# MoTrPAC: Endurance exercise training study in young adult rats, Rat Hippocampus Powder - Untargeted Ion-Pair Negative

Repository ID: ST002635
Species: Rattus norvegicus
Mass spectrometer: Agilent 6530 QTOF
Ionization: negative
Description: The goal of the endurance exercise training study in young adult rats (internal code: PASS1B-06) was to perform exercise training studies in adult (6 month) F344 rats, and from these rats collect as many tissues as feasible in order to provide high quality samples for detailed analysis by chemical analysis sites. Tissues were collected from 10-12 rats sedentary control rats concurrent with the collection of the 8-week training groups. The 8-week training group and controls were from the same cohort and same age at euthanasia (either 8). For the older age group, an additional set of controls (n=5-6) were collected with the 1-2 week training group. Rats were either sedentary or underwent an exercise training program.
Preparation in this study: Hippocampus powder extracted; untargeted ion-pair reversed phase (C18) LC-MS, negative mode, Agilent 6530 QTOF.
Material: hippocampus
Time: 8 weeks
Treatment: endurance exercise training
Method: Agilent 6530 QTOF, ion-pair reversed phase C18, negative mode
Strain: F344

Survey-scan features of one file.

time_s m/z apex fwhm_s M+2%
484 541.984 1.2e3 6 -
484 829.993 1.1e3 7 -
485 918.053 1.4e3 7 -
487 867.049 1.5e3 4 -
487 854.050 1.4e3 3 -
487 466.036 1.1e3 4 -
490 699.074 1.7e3 9 -
491 721.058 1.6e3 11 -
500 134.047 9.4e2 6 -
501 116.929 1.3e3 9 -
502 434.072 1.9e3 5 -
503 59.014 1.2e3 6 -
505 61.989 4.1e3 15 -
505 463.011 1.5e3 20 -
505 505.001 1.4e3 20 -
505 263.023 1.3e3 8 -
505 658.262 1.0e3 9 -
505 1040.038 9.5e2 22 -
507 130.944 1.6e3 12 -
509 1101.121 2.1e3 6 -
509 507.021 2.0e3 4 -
510 899.624 3.6e3 4 -
510 888.633 3.4e3 9 -
510 1056.185 3.3e3 12 -
510 797.103 2.5e3 13 -
510 1098.101 2.1e3 11 -
510 576.075 1.3e3 11 -
510 1077.182 1.2e3 11 -
510 211.002 1.2e3 5 -
510 926.332 9.9e2 11 -
511 1059.157 3.4e3 9 -
511 61.696 3.2e3 7 -
511 80.624 2.2e3 6 -
511 62.174 1.9e3 7 -
511 885.625 1.9e3 9 -
511 60.864 1.8e3 5 -
511 80.742 1.6e3 5 -
511 60.747 1.6e3 5 -
511 61.537 1.6e3 7 -
511 707.135 1.6e3 9 -
511 63.506 1.6e3 4 -
511 62.385 1.5e3 6 -
511 81.810 1.5e3 7 -
511 1013.161 1.5e3 9 -
511 126.577 1.4e3 6 -
511 62.494 1.3e3 6 -
511 107.433 1.1e3 5 -
511 106.581 9.6e2 6 -
512 60.010 4.4e3 5 -
512 59.909 4.3e3 5 -
512 60.037 4.3e3 5 -
512 59.880 4.3e3 7 -
512 59.854 3.8e3 5 -
512 89.744 3.3e3 5 -
512 79.329 3.3e3 4 -
512 124.245 3.1e3 5 -
512 79.268 3.0e3 5 -
512 61.168 2.9e3 6 -
512 89.837 2.8e3 5 -
512 89.651 2.6e3 5 -
512 79.386 2.5e3 4 -
512 124.310 2.3e3 8 -
512 100.678 2.1e3 8 -
512 79.150 2.0e3 6 -
512 75.136 2.0e3 4 -
512 102.107 1.9e3 4 -
512 102.173 1.9e3 5 -
512 91.795 1.9e3 6 -
512 79.441 1.8e3 5 -
512 90.812 1.7e3 8 -
512 319.039 1.7e3 7 -
512 75.222 1.6e3 4 -
512 75.310 1.6e3 4 -
512 61.656 1.5e3 4 -
512 60.166 1.5e3 4 -
512 60.194 1.5e3 4 -
512 61.961 1.4e3 5 -
512 125.869 1.4e3 6 -
512 100.938 1.4e3 4 -
512 75.091 1.4e3 4 -
512 96.970 1.3e3 11 -
512 126.684 1.3e3 5 -
512 75.178 1.2e3 5 -
512 163.027 1.2e3 5 -
512 144.302 9.8e2 5 -
513 61.115 4.2e3 5 -
513 61.062 4.0e3 6 -
513 60.116 3.8e3 5 -
513 59.802 3.2e3 7 -
513 78.961 3.0e3 9 -
513 80.506 2.7e3 5 -
513 79.209 2.5e3 5 -
513 100.742 2.5e3 5 -
513 61.617 2.4e3 6 -
513 61.221 2.2e3 7 -
513 100.807 2.2e3 4 -
513 74.189 1.8e3 4 -
513 61.273 1.7e3 5 -
513 558.065 1.7e3 12 -
513 124.457 1.6e3 4 -
